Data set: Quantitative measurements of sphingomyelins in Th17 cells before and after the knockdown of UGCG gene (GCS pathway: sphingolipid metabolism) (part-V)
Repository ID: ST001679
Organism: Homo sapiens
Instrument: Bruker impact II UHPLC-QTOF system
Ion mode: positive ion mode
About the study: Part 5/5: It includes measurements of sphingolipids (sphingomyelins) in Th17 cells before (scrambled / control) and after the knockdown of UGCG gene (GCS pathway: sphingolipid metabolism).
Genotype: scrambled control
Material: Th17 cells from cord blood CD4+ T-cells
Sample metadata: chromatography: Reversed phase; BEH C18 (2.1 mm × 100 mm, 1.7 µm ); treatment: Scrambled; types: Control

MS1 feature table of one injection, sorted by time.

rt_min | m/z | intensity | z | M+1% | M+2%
7.82 | 953.768 | 1.1e3 | - | - | -
7.82 | 772.677 | 9.8e2 | - | - | -
7.82 | 740.566 | 9.7e2 | - | - | -
7.83 | 843.723 | 7.2e3 | 1 | 57 | 25
7.83 | 994.320 | 2.6e3 | 1 | 99 | 90
7.83 | 494.268 | 1.4e3 | 2 | 67 | -
7.83 | 671.498 | 1.3e3 | - | - | -
7.83 | 645.486 | 1.2e3 | - | - | -
7.83 | 270.313 | 1.0e3 | - | - | -
7.83 | 535.374 | 9.9e2 | - | - | -
7.84 | 463.307 | 4.6e3 | 2 | 53 | -
7.84 | 1025.499 | 3.3e3 | 1 | 66 | 52
7.84 | 921.736 | 2.1e3 | 1 | 93 | -
7.84 | 1033.528 | 2.0e3 | 1 | 55 | 99
7.84 | 781.608 | 1.5e3 | 1 | 66 | -
7.84 | 868.730 | 1.2e3 | 1 | 84 | -
7.84 | 1016.536 | 1.2e3 | - | - | -
7.84 | 467.405 | 1.0e3 | - | - | -
7.84 | 798.561 | 1.1e4 | 1 | 46 | 47
7.84 | 754.683 | 7.6e3 | 1 | 46 | 15
7.84 | 551.499 | 5.8e3 | 1 | 38 | -
7.84 | 926.750 | 4.9e3 | 1 | 66 | 24
7.84 | 439.375 | 4.9e3 | 1 | 30 | -
7.84 | 768.701 | 4.9e3 | 1 | 47 | -
7.84 | 757.535 | 3.5e3 | - | - | -
7.84 | 774.560 | 3.4e3 | 1 | 56 | 62
7.84 | 464.307 | 2.9e3 | 2 | 72 | -
7.84 | 821.657 | 2.7e3 | 1 | 65 | -
7.84 | 1023.500 | 2.3e3 | 1 | 63 | -
7.84 | 1062.857 | 2.1e3 | 1 | 75 | -
7.84 | 495.268 | 1.6e3 | 2 | 60 | -
7.84 | 952.764 | 1.5e3 | - | - | -
7.84 | 290.054 | 1.5e3 | - | - | -
7.84 | 861.596 | 1.5e3 | - | - | -
7.84 | 1014.535 | 1.0e3 | - | - | -
7.85 | 837.630 | 5.8e3 | - | - | -
7.85 | 753.671 | 5.5e3 | - | - | -
7.85 | 842.714 | 3.2e3 | - | - | -
7.85 | 659.504 | 1.0e3 | - | - | -
7.85 | 824.763 | 9.8e2 | - | - | -
7.86 | 411.197 | 2.5e3 | - | - | -
7.88 | 847.670 | 1.5e3 | 1 | 62 | -
7.88 | 856.718 | 1.4e3 | 1 | 80 | -
7.89 | 550.551 | 2.3e3 | 1 | 40 | -
7.89 | 725.523 | 2.3e3 | 1 | 53 | 46
7.89 | 595.446 | 2.3e3 | 1 | 41 | 57
7.89 | 451.411 | 1.7e3 | - | - | -
7.89 | 722.660 | 1.5e3 | 1 | 73 | -
7.89 | 679.619 | 9.6e2 | - | - | -
7.89 | 696.646 | 3.1e3 | 1 | 56 | -
7.89 | 533.525 | 2.6e3 | 1 | 41 | -
7.89 | 889.660 | 1.4e3 | 1 | 65 | -
7.89 | 809.655 | 1.1e3 | - | - | -
7.89 | 371.256 | 1.0e3 | - | - | -
7.90 | 652.655 | 3.1e3 | 1 | 49 | -
7.90 | 727.617 | 2.4e3 | 1 | 56 | -
7.90 | 887.702 | 1.8e3 | 1 | 57 | -
7.90 | 877.647 | 1.8e3 | 1 | 63 | -
7.90 | 826.634 | 1.6e3 | - | - | -
7.90 | 784.647 | 1.1e3 | - | - | -
7.90 | 288.217 | 1.0e3 | - | - | -
7.90 | 674.637 | 1.0e3 | - | - | -
7.90 | 793.606 | 1.0e3 | - | - | -
7.90 | 830.718 | 9.7e2 | - | - | -
7.90 | 851.647 | 9.7e2 | - | - | -
7.91 | 900.735 | 9.1e3 | 1 | 60 | 21
7.91 | 799.616 | 4.5e3 | 1 | 62 | 23
7.91 | 623.499 | 1.6e3 | 1 | 50 | -
7.91 | 705.504 | 1.3e3 | - | - | -
7.91 | 704.687 | 1.2e3 | - | - | -
7.91 | 779.650 | 1.0e3 | - | - | -
7.91 | 553.366 | 1.0e3 | - | - | -
7.92 | 773.601 | 1.1e4 | 1 | 51 | 21
7.92 | 752.671 | 9.1e3 | - | - | -
7.92 | 287.219 | 4.6e3 | - | - | -
7.92 | 778.687 | 3.5e3 | - | - | -
7.92 | 749.587 | 1.7e3 | - | - | -
7.92 | 699.508 | 1.6e3 | - | - | -
7.92 | 524.536 | 1.4e3 | - | - | -
7.93 | 509.489 | 9.3e3 | 1 | 36 | -
7.93 | 535.505 | 4.6e3 | 1 | 39 | -
7.93 | 757.627 | 3.7e3 | 1 | 60 | -
7.93 | 825.632 | 2.7e3 | - | - | -
7.93 | 1129.303 | 1.8e3 | 1 | 81 | 53
7.93 | 411.344 | 1.7e3 | - | - | -
7.93 | 696.682 | 1.5e3 | 1 | 61 | -
7.93 | 715.527 | 1.5e3 | - | - | -
7.93 | 670.629 | 1.4e3 | - | - | -
7.93 | 437.359 | 1.3e3 | - | - | -
7.93 | 414.266 | 1.1e3 | - | - | -
7.93 | 607.448 | 1.0e3 | - | - | -
7.93 | 549.413 | 1.0e3 | - | - | -
7.94 | 741.541 | 4.1e3 | 1 | 43 | 51
7.94 | 804.702 | 2.1e3 | - | - | -
7.94 | 756.550 | 1.9e3 | 1 | 53 | -
7.94 | 783.643 | 1.8e3 | - | - | -
7.94 | 1128.302 | 1.4e3 | - | - | -
7.94 | 569.431 | 1.4e3 | - | - | -
7.94 | 572.432 | 1.0e3 | - | - | -
7.94 | 655.500 | 1.0e3 | - | - | -
7.94 | 646.406 | 9.7e2 | - | - | -
7.95 | 507.510 | 3.9e3 | 1 | 31 | -
7.95 | 468.386 | 2.4e3 | 1 | 33 | -
7.95 | 571.428 | 1.2e3 | - | - | -
7.95 | 915.675 | 1.1e3 | 1 | 71 | -
7.95 | 747.585 | 8.3e3 | 1 | 56 | -
7.95 | 874.720 | 7.6e3 | 1 | 59 | 19
7.95 | 726.656 | 6.8e3 | 1 | 46 | 15
7.95 | 731.602 | 3.8e3 | - | - | -
7.95 | 565.351 | 1.0e3 | - | - | -
7.96 | 481.494 | 2.4e3 | - | - | -
7.96 | 579.415 | 1.6e3 | - | - | -
7.97 | 917.691 | 4.6e3 | 1 | 62 | -
7.97 | 896.763 | 3.3e3 | - | - | -
7.97 | 530.168 | 1.8e3 | - | - | -
7.97 | 832.564 | 1.1e3 | - | - | -
7.97 | 580.416 | 1.1e3 | - | - | -
7.97 | 453.193 | 9.9e2 | - | - | -
7.98 | 348.273 | 5.9e3 | - | - | -
7.98 | 736.538 | 1.9e3 | - | - | -
7.98 | 889.715 | 1.6e3 | 1 | 52 | -
7.98 | 430.177 | 1.3e3 | - | - | -
7.98 | 672.522 | 1.0e3 | - | - | -
7.98 | 423.380 | 1.0e3 | - | - | -
7.99 | 537.521 | 1.4e3 | 1 | 52 | -
8.00 | 868.668 | 1.0e3 | - | - | -
8.00 | 841.403 | 9.6e2 | - | - | -
8.01 | 849.689 | 3.9e3 | 1 | 63 | 24
8.01 | 1068.335 | 1.8e3 | 1 | 103 | 83
8.01 | 890.632 | 1.2e3 | - | - | -
8.01 | 547.468 | 8.8e3 | 1 | 48 | -
8.02 | 823.673 | 1.1e4 | 1 | 52 | 18
8.02 | 837.597 | 1.1e4 | 1 | 54 | 58
8.02 | 573.484 | 8.3e3 | 1 | 42 | -
8.02 | 599.499 | 7.2e3 | 1 | 48 | -
8.02 | 863.613 | 5.0e3 | 1 | 62 | 62
8.02 | 625.514 | 4.1e3 | 1 | 50 | -
8.02 | 540.443 | 1.8e3 | - | - | -
8.02 | 915.734 | 1.5e3 | - | - | -
8.02 | 571.458 | 1.3e3 | - | - | -
8.02 | 934.872 | 1.3e3 | 1 | 66 | -
8.02 | 636.661 | 1.2e3 | - | - | -
8.03 | 844.733 | 9.8e3 | 1 | 64 | -
8.03 | 521.525 | 1.9e3 | 1 | 43 | -
8.03 | 719.519 | 1.4e3 | - | - | -
8.03 | 767.529 | 1.1e3 | - | - | -
8.04 | 521.452 | 3.7e3 | 1 | 36 | -
8.04 | 889.628 | 1.9e3 | - | - | -
8.04 | 391.334 | 1.3e3 | - | - | -
8.04 | 519.437 | 1.0e3 | - | - | -
8.04 | 615.452 | 9.8e2 | - | - | -
8.04 | 470.417 | 9.7e2 | - | - | -
8.05 | 807.718 | 3.7e3 | - | - | -
8.05 | 808.727 | 3.3e3 | 1 | 52 | 28
8.05 | 822.748 | 2.2e3 | 1 | 62 | -
8.05 | 465.390 | 1.4e3 | - | - | -
8.05 | 817.638 | 1.4e3 | - | - | -
8.05 | 493.421 | 1.1e3 | - | - | -
8.06 | 700.653 | 1.4e3 | - | - | -
8.06 | 716.625 | 9.8e2 | - | - | -
8.06 | 660.660 | 4.2e3 | 1 | 59 | -
8.06 | 678.671 | 1.5e3 | - | - | -
8.06 | 710.696 | 1.2e3 | - | - | -
8.06 | 552.503 | 1.1e3 | - | - | -
8.06 | 971.723 | 1.1e3 | - | - | -
8.07 | 897.765 | 2.0e3 | - | - | -
8.07 | 701.602 | 9.9e2 | - | - | -
8.08 | 410.194 | 9.6e3 | - | - | -
8.09 | 826.592 | 5.3e3 | 1 | 69 | 56
8.09 | 954.780 | 2.7e3 | 1 | 71 | 24
8.09 | 796.732 | 2.5e3 | 1 | 51 | -
8.09 | 785.566 | 2.3e3 | 1 | 43 | -
8.09 | 467.405 | 1.3e3 | - | - | -
8.09 | 804.599 | 1.2e3 | - | - | -
8.09 | 980.795 | 1.1e3 | - | - | -
8.09 | 704.512 | 1.1e3 | - | - | -
8.10 | 870.746 | 6.3e3 | 1 | 66 | -
8.10 | 782.714 | 4.6e3 | 1 | 48 | -
8.10 | 707.546 | 3.4e3 | 1 | 52 | 43
8.10 | 875.703 | 2.3e3 | 1 | 69 | 27
8.10 | 802.592 | 1.9e3 | - | - | -
8.10 | 1090.887 | 1.3e3 | - | - | -
8.10 | 884.751 | 1.3e3 | 1 | 74 | 62
8.10 | 915.643 | 1.2e3 | - | - | -
8.10 | 385.341 | 1.1e3 | - | - | -
8.10 | 873.739 | 1.1e3 | - | - | -
8.10 | 852.796 | 1.0e3 | - | - | -
8.11 | 891.674 | 5.9e3 | 1 | 67 | -
8.11 | 597.483 | 2.4e3 | 1 | 42 | -
8.11 | 580.534 | 1.1e3 | - | - | -
8.11 | 604.599 | 9.6e2 | - | - | -
8.12 | 623.497 | 2.3e3 | 1 | 45 | -
8.12 | 737.542 | 1.4e3 | - | - | -
8.12 | 747.549 | 1.3e3 | - | - | -
8.12 | 905.679 | 1.3e3 | 1 | 68 | -
8.12 | 858.750 | 1.2e3 | - | - | -
8.12 | 527.431 | 1.1e3 | - | - | -
8.13 | 724.676 | 5.3e3 | 1 | 47 | -
8.13 | 753.556 | 1.9e3 | 1 | 54 | 50
8.13 | 786.661 | 1.3e3 | - | - | -
8.13 | 756.551 | 1.0e3 | - | - | -
8.13 | 291.054 | 9.7e2 | - | - | -
8.14 | 563.536 | 5.5e3 | 1 | 44 | -
8.14 | 451.411 | 4.4e3 | 1 | 40 | -
8.14 | 769.572 | 4.4e3 | 1 | 51 | 60
8.14 | 853.662 | 3.8e3 | 1 | 61 | 26
8.14 | 928.765 | 3.6e3 | 1 | 64 | -
8.14 | 832.734 | 3.2e3 | 1 | 65 | -
8.14 | 707.650 | 2.0e3 | 1 | 57 | -
8.14 | 748.611 | 1.9e3 | - | - | -
8.14 | 755.648 | 1.5e3 | 1 | 58 | -
8.14 | 879.676 | 1.4e3 | 1 | 66 | -
8.15 | 837.689 | 1.2e3 | - | - | -
8.15 | 414.067 | 1.1e3 | - | - | -
8.15 | 513.415 | 1.0e3 | - | - | -
8.15 | 1143.355 | 1.0e3 | - | - | -
8.16 | 801.632 | 8.1e3 | 1 | 52 | 23
8.16 | 780.702 | 7.5e3 | 1 | 56 | -
8.16 | 827.647 | 6.6e3 | 1 | 53 | 27
8.16 | 785.658 | 2.7e3 | - | - | -
8.16 | 578.583 | 2.1e3 | 1 | 32 | -
8.16 | 561.556 | 1.8e3 | - | - | -
8.16 | 733.537 | 1.2e3 | - | - | -
8.17 | 727.540 | 3.9e3 | 1 | 49 | 52
8.17 | 705.580 | 3.1e3 | 1 | 40 | -
8.17 | 683.596 | 1.6e3 | 1 | 56 | -
8.17 | 745.519 | 1.5e3 | 1 | 66 | -
8.17 | 777.619 | 1.4e3 | - | - | -
8.17 | 806.718 | 5.9e3 | - | - | -
8.17 | 811.673 | 2.3e3 | 1 | 62 | -
8.17 | 700.623 | 1.5e3 | - | - | -
8.17 | 922.778 | 1.2e3 | - | - | -
8.17 | 562.560 | 1.1e3 | - | - | -
8.17 | 509.488 | 1.1e3 | - | - | -
8.18 | 453.427 | 6.0e3 | 1 | 36 | -
8.18 | 784.583 | 5.9e3 | 1 | 49 | 53
8.18 | 698.661 | 5.6e3 | 1 | 52 | 17
8.18 | 658.609 | 2.4e3 | - | - | -
8.18 | 743.556 | 1.6e3 | - | - | -
8.18 | 681.635 | 1.5e3 | - | - | -
8.18 | 1048.880 | 1.2e3 | 1 | 68 | -
8.18 | 726.688 | 1.1e3 | - | - | -
8.18 | 679.539 | 1.1e3 | - | - | -
8.18 | 739.687 | 1.0e3 | - | - | -
8.19 | 439.375 | 7.3e3 | 1 | 32 | -
8.19 | 754.687 | 6.4e3 | 1 | 46 | 17
8.19 | 775.616 | 5.1e3 | 1 | 56 | -
8.19 | 740.706 | 2.7e3 | - | - | -
8.19 | 732.719 | 1.1e3 | - | - | -
8.20 | 903.737 | 4.8e3 | 1 | 58 | -
8.20 | 680.687 | 1.5e3 | - | - | -
8.20 | 746.559 | 1.2e3 | - | - | -
8.20 | 405.347 | 1.1e3 | - | - | -
8.20 | 851.612 | 1.1e3 | - | - | -
8.21 | 902.750 | 3.9e3 | - | - | -
8.21 | 943.673 | 2.3e3 | 1 | 73 | -
8.21 | 759.637 | 2.2e3 | 1 | 58 | -
8.21 | 597.464 | 1.5e3 | - | - | -
8.21 | 659.612 | 1.2e3 | - | - | -
8.22 | 877.719 | 8.7e3 | 1 | 56 | -
8.22 | 724.713 | 3.1e3 | 1 | 56 | -
8.22 | 628.533 | 2.2e3 | - | - | -
8.22 | 552.567 | 2.0e3 | 1 | 53 | -
8.22 | 917.659 | 4.8e3 | 1 | 64 | 75
8.22 | 535.541 | 4.7e3 | 1 | 48 | -
8.22 | 887.779 | 1.0e3 | - | - | -
8.23 | 573.484 | 1.0e4 | 1 | 46 | -
8.23 | 599.499 | 8.4e3 | 1 | 51 | -
8.23 | 409.198 | 5.2e3 | - | - | -
8.23 | 625.515 | 3.8e3 | 1 | 51 | -
8.23 | 275.255 | 1.0e3 | - | - | -
8.24 | 891.643 | 9.6e3 | 1 | 66 | 68
8.24 | 509.525 | 5.0e3 | 1 | 37 | -
8.25 | 521.452 | 5.0e3 | - | - | -
8.25 | 526.551 | 2.3e3 | - | - | -
8.25 | 257.245 | 1.2e3 | - | - | -
8.25 | 239.146 | 1.2e3 | - | - | -
8.26 | 754.723 | 1.2e3 | - | - | -
8.26 | 929.753 | 1.1e3 | 1 | 58 | -
8.27 | 549.482 | 4.7e3 | - | - | -
8.27 | 924.793 | 3.7e3 | 1 | 66 | -
8.27 | 861.764 | 2.4e3 | 1 | 75 | -
8.27 | 767.401 | 2.4e3 | - | - | -
8.27 | 333.297 | 9.8e2 | - | - | -
8.28 | 945.722 | 3.4e3 | 1 | 51 | -
8.28 | 522.456 | 2.1e3 | - | - | -
8.28 | 850.777 | 1.8e3 | 1 | 55 | -
8.28 | 466.249 | 1.3e3 | - | - | -
8.28 | 836.757 | 2.8e3 | 1 | 56 | -
8.28 | 344.224 | 1.2e3 | - | - | -
8.29 | 733.608 | 1.2e3 | - | - | -
8.31 | 768.397 | 2.6e3 | - | - | -
8.31 | 523.467 | 2.4e3 | 1 | 26 | -
8.31 | 549.557 | 1.9e3 | 1 | 54 | -
8.31 | 335.042 | 1.5e3 | - | - | -
8.31 | 495.437 | 1.4e3 | - | - | -
8.32 | 854.624 | 3.2e3 | 1 | 67 | 49
8.32 | 810.742 | 2.9e3 | 1 | 41 | -
8.32 | 813.598 | 1.1e3 | 1 | 65 | -
8.33 | 969.826 | 1.9e3 | 1 | 56 | -
8.33 | 523.541 | 1.0e3 | - | - | -
8.33 | 412.069 | 2.2e3 | - | - | -
8.33 | 511.143 | 2.2e3 | - | - | -
8.33 | 738.730 | 1.6e3 | 1 | 42 | -
8.34 | 840.708 | 1.6e3 | - | - | -
8.35 | 881.693 | 3.4e3 | 1 | 59 | 28
8.35 | 584.469 | 1.6e3 | - | - | -
8.35 | 982.811 | 1.4e3 | 1 | 64 | -
8.35 | 886.779 | 1.1e3 | - | - | -
8.36 | 528.170 | 1.8e3 | - | - | -
8.36 | 865.719 | 1.1e3 | 1 | 59 | -
8.36 | 735.510 | 1.0e3 | - | - | -
8.37 | 834.749 | 8.3e3 | 1 | 62 | -
8.37 | 860.764 | 3.2e3 | - | - | -
8.37 | 907.708 | 1.5e3 | 1 | 65 | -
8.37 | 797.602 | 1.2e3 | - | - | -
8.37 | 783.680 | 1.2e3 | 1 | 49 | -
8.37 | 520.329 | 1.1e3 | - | - | -
8.38 | 855.678 | 8.6e3 | 1 | 60 | 26
8.38 | 803.647 | 8.1e3 | - | - | -
8.38 | 773.640 | 6.8e3 | 1 | 50 | 21
8.38 | 307.031 | 2.8e3 | - | - | -
8.38 | 737.576 | 1.4e3 | - | - | -
8.38 | 853.629 | 1.3e3 | - | - | -
8.38 | 543.337 | 9.6e2 | - | - | -
8.39 | 813.687 | 3.9e3 | 1 | 60 | -
8.39 | 757.663 | 3.6e3 | 1 | 42 | -
8.39 | 956.796 | 1.4e3 | - | - | -
8.39 | 507.474 | 1.0e3 | - | - | -
8.39 | 873.725 | 1.0e3 | - | - | -
8.39 | 839.705 | 2.5e3 | - | - | -
8.39 | 752.708 | 1.3e3 | - | - | -
8.39 | 789.674 | 1.1e3 | - | - | -
8.40 | 926.808 | 5.9e3 | 1 | 64 | -
8.40 | 947.736 | 5.1e3 | 1 | 66 | -
8.40 | 973.751 | 1.2e3 | - | - | -
8.40 | 932.767 | 1.0e3 | - | - | -
8.41 | 537.520 | 4.3e3 | 1 | 39 | -
8.41 | 481.458 | 2.9e3 | 1 | 27 | -
8.41 | 651.509 | 1.4e3 | - | - | -
8.41 | 479.443 | 1.3e3 | - | - | -
8.41 | 879.642 | 1.2e3 | 1 | 58 | -
8.41 | 973.706 | 9.9e2 | - | - | -
8.42 | 905.749 | 9.3e3 | 1 | 67 | 31
8.42 | 804.651 | 4.2e3 | 1 | 42 | -
8.42 | 606.614 | 1.7e3 | 1 | 43 | -
8.42 | 509.489 | 1.2e3 | - | - | -
8.42 | 971.705 | 1.2e3 | - | - | -
8.42 | 467.406 | 1.1e3 | - | - | -
8.43 | 782.718 | 1.1e4 | 1 | 53 | 18
8.43 | 945.689 | 6.2e3 | 1 | 61 | 60
8.43 | 787.664 | 4.8e3 | 1 | 60 | -
8.43 | 726.692 | 2.5e3 | 1 | 47 | -
8.43 | 589.586 | 2.0e3 | 1 | 38 | -
8.44 | 565.552 | 7.4e3 | 1 | 49 | -
8.44 | 627.530 | 5.9e3 | 1 | 44 | -
8.44 | 439.376 | 1.9e3 | - | - | -
8.44 | 952.823 | 1.5e3 | 1 | 67 | -
8.44 | 603.528 | 7.1e3 | - | - | -
8.44 | 812.613 | 1.5e3 | 1 | 66 | 60
8.44 | 931.765 | 1.5e3 | - | - | -
8.45 | 919.673 | 9.4e3 | 1 | 65 | 64
8.45 | 708.717 | 1.8e3 | 1 | 65 | -
8.46 | 382.105 | 2.8e3 | - | - | -
8.46 | 470.416 | 9.6e2 | - | - | -
8.47 | 890.800 | 2.7e3 | 1 | 37 | -
8.47 | 889.792 | 2.6e3 | - | - | -
8.47 | 752.744 | 2.5e3 | 1 | 59 | -
8.47 | 915.805 | 1.1e3 | - | - | -
8.47 | 961.643 | 9.7e2 | - | - | -
8.47 | 930.781 | 9.7e2 | - | - | -
8.48 | 263.098 | 2.3e3 | - | - | -
8.48 | 580.597 | 1.0e3 | - | - | -
8.49 | 905.828 | 1.0e3 | - | - | -
8.49 | 549.483 | 7.1e3 | 1 | 35 | -
8.49 | 577.510 | 4.0e3 | 1 | 38 | -
8.49 | 563.572 | 2.5e3 | 1 | 47 | -
8.49 | 363.074 | 1.2e3 | - | - | -
8.50 | 878.808 | 3.0e3 | 1 | 42 | -
8.51 | 935.630 | 1.5e3 | 1 | 52 | 44
8.51 | 848.510 | 1.1e3 | - | - | -
8.52 | 864.787 | 3.8e3 | 1 | 53 | -
8.52 | 537.556 | 2.9e3 | 1 | 40 | -
8.52 | 496.228 | 1.6e3 | - | - | -
8.53 | 513.142 | 2.0e3 | 1 | 30 | -
8.53 | 554.582 | 1.3e3 | - | - | -
8.54 | 888.794 | 2.3e3 | - | - | -
8.54 | 367.333 | 1.8e3 | - | - | -
8.55 | 737.527 | 3.0e3 | 1 | 61 | 63
8.55 | 882.654 | 5.0e3 | 1 | 46 | 59
8.55 | 551.498 | 3.6e3 | 1 | 42 | -
8.55 | 523.468 | 3.2e3 | 1 | 40 | -
8.55 | 841.628 | 1.5e3 | 1 | 49 | -
8.55 | 839.778 | 1.5e3 | - | - | -
8.55 | 858.654 | 1.4e3 | 1 | 57 | -
8.56 | 711.508 | 1.1e3 | - | - | -
8.57 | 910.727 | 1.2e3 | - | - | -
8.58 | 868.738 | 1.7e3 | - | - | -
8.58 | 616.458 | 1.1e3 | - | - | -
8.58 | 846.832 | 1.0e3 | - | - | -
